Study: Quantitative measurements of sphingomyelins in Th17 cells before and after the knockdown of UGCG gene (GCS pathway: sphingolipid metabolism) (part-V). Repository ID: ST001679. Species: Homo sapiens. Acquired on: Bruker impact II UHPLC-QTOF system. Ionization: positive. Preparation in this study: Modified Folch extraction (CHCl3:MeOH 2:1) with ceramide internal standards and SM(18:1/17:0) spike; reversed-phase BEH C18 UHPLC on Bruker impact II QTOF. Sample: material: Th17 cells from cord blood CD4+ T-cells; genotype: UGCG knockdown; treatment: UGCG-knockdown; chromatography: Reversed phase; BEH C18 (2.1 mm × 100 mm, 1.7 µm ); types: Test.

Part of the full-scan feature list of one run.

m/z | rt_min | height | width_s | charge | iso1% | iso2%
711.495 | 7.29 | 7.8e2 | 17 | - | - | -
713.565 | 7.30 | 5.9e3 | 8 | 1 | 44 | 15
605.546 | 7.30 | 2.3e3 | 7 | 1 | 42 | -
666.598 | 7.30 | 1.9e3 | 5 | 1 | 62 | -
753.505 | 7.30 | 1.6e3 | 10 | 1 | 58 | 63
776.574 | 7.30 | 1.0e3 | 113 | - | - | -
776.649 | 7.30 | 1.7e3 | 5 | 1 | 64 | -
671.554 | 7.30 | 1.7e3 | 6 | - | - | -
727.489 | 7.30 | 1.5e3 | 6 | - | - | -
685.479 | 7.30 | 1.1e3 | 4 | - | - | -
784.617 | 7.30 | 1.1e3 | 6 | - | - | -
785.620 | 7.30 | 8.7e2 | 5 | - | - | -
870.690 | 7.31 | 4.7e3 | 5 | 1 | 57 | 22
734.625 | 7.31 | 3.6e3 | 9 | 1 | 48 | 16
739.581 | 7.31 | 2.3e3 | 9 | 1 | 56 | -
779.519 | 7.31 | 7.6e2 | 8 | - | - | -
623.556 | 7.31 | 7.5e2 | 3 | - | - | -
555.531 | 7.32 | 3.3e3 | 4 | 1 | 36 | -
313.271 | 7.32 | 3.0e3 | 4 | 1 | 26 | -
451.448 | 7.32 | 1.1e3 | 5 | - | - | -
631.551 | 7.33 | 3.3e3 | 5 | 1 | 46 | -
758.602 | 7.33 | 3.0e3 | 5 | 1 | 62 | -
341.303 | 7.33 | 2.2e3 | 6 | - | - | -
1060.750 | 7.33 | 1.3e3 | 4 | 1 | 94 | -
679.560 | 7.34 | 3.5e3 | 4 | 1 | 37 | -
1100.741 | 7.34 | 2.1e3 | 5 | 1 | 74 | 47
947.280 | 7.34 | 1.1e3 | 3 | 1 | 85 | 79
701.546 | 7.34 | 1.1e3 | 10 | - | - | -
733.501 | 7.34 | 9.0e2 | 23 | 1 | 75 | -
708.506 | 7.34 | 8.3e2 | 9 | - | - | -
325.318 | 7.34 | 7.7e2 | 4 | - | - | -
786.670 | 7.35 | 7.9e2 | 2 | - | - | -
705.459 | 7.35 | 8.0e2 | 3 | - | - | -
256.904 | 7.36 | 7.7e2 | 15 | - | - | -
844.674 | 7.37 | 3.0e3 | 6 | 1 | 58 | 25
823.661 | 7.37 | 1.1e3 | 5 | 1 | 63 | -
659.480 | 7.38 | 8.7e2 | 21 | - | - | -
833.615 | 7.39 | 8.1e2 | 5 | - | - | -
308.050 | 7.39 | 7.5e2 | 12 | - | - | -
789.600 | 7.40 | 2.1e3 | 13 | - | - | -
